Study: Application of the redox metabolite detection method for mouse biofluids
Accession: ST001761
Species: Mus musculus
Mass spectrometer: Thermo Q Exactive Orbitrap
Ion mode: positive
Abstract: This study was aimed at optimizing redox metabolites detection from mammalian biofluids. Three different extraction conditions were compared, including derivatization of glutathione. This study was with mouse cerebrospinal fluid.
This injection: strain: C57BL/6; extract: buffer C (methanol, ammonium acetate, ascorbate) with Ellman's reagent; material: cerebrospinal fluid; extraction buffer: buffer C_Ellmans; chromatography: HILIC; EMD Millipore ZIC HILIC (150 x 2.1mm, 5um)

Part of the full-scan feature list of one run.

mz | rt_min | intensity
75.076 | 7.39 | 2.3e5
122.084 | 7.44 | 7.2e6
116.071 | 7.44 | 6.7e5
121.081 | 7.44 | 2.6e5
464.373 | 7.44 | 1.9e5
418.961 | 7.47 | 9.1e5
414.005 | 7.47 | 8.6e5
182.081 | 7.47 | 7.5e5
445.977 | 7.47 | 5.6e5
136.076 | 7.47 | 1.5e5
191.105 | 7.49 | 1.3e5
192.108 | 7.57 | 2.1e6
174.085 | 7.57 | 4.3e5
145.099 | 7.57 | 4.1e5
165.054 | 7.57 | 1.9e5
414.005 | 7.59 | 2.0e6
418.961 | 7.59 | 1.7e6
445.977 | 7.59 | 1.3e6
238.099 | 7.59 | 4.8e5
111.092 | 7.59 | 1.5e5
240.096 | 7.59 | 1.4e5
130.067 | 7.59 | 1.3e5
74.096 | 7.62 | 5.4e6
122.081 | 7.72 | 1.3e6
189.087 | 7.72 | 1.9e5
414.005 | 7.82 | 4.6e5
445.978 | 7.82 | 2.5e5
162.112 | 7.94 | 1.8e6
414.005 | 7.94 | 3.6e5
194.084 | 7.94 | 1.8e5
203.066 | 7.99 | 1.7e5
160.133 | 8.04 | 1.6e5
414.005 | 8.07 | 2.6e6
212.095 | 8.07 | 2.4e6
418.961 | 8.07 | 1.8e6
445.977 | 8.07 | 1.2e6
239.139 | 8.07 | 3.4e5
442.037 | 8.07 | 2.4e5
166.071 | 8.07 | 2.3e5
165.087 | 8.07 | 1.9e5
474.009 | 8.07 | 1.5e5
240.096 | 8.07 | 1.5e5
240.078 | 8.07 | 1.3e5
224.083 | 8.07 | 1.2e5
323.012 | 8.09 | 2.6e5
175.108 | 8.09 | 2.6e5
166.053 | 8.09 | 1.9e5
237.108 | 8.12 | 7.7e5
255.118 | 8.12 | 1.6e5
209.077 | 8.14 | 2.2e5
594.030 | 8.14 | 1.2e5
565.998 | 8.17 | 8.2e5
570.954 | 8.17 | 2.1e5
74.096 | 8.19 | 6.7e6
418.961 | 8.19 | 1.7e6
414.005 | 8.19 | 1.3e6
445.978 | 8.19 | 7.6e5
171.113 | 8.19 | 7.0e5
814.933 | 8.19 | 4.9e5
190.107 | 8.19 | 4.9e5
238.099 | 8.19 | 4.6e5
434.935 | 8.19 | 3.4e5
111.092 | 8.19 | 3.0e5
450.933 | 8.19 | 2.3e5
165.087 | 8.19 | 2.3e5
183.149 | 8.19 | 2.1e5
166.071 | 8.19 | 1.7e5
221.110 | 8.19 | 1.6e5
240.078 | 8.19 | 1.3e5
277.089 | 8.32 | 1.7e5
255.008 | 8.34 | 1.4e5
205.068 | 8.37 | 6.3e5
120.065 | 8.54 | 3.8e5
248.016 | 8.57 | 1.3e5
74.096 | 8.59 | 6.0e6
214.032 | 8.59 | 2.0e6
263.073 | 8.62 | 3.7e5
219.097 | 8.62 | 3.0e5
292.102 | 8.62 | 1.7e5
418.960 | 8.62 | 1.6e5
230.006 | 8.62 | 1.5e5
74.096 | 8.64 | 6.7e6
123.040 | 8.64 | 2.4e5
274.091 | 8.64 | 1.9e5
310.112 | 8.67 | 4.0e5
332.094 | 8.69 | 3.8e5
120.065 | 8.72 | 1.3e6
463.145 | 8.72 | 2.2e5
441.162 | 8.74 | 6.2e7
294.109 | 8.74 | 4.4e5
307.026 | 8.74 | 3.7e5
175.072 | 8.74 | 3.1e5
391.101 | 8.74 | 2.1e5
312.120 | 8.74 | 1.8e5
118.079 | 8.77 | 1.1e6
74.060 | 8.77 | 1.3e5
125.076 | 8.79 | 7.6e5
74.096 | 8.82 | 7.8e6
165.088 | 8.84 | 1.1e7
156.077 | 8.84 | 8.2e6
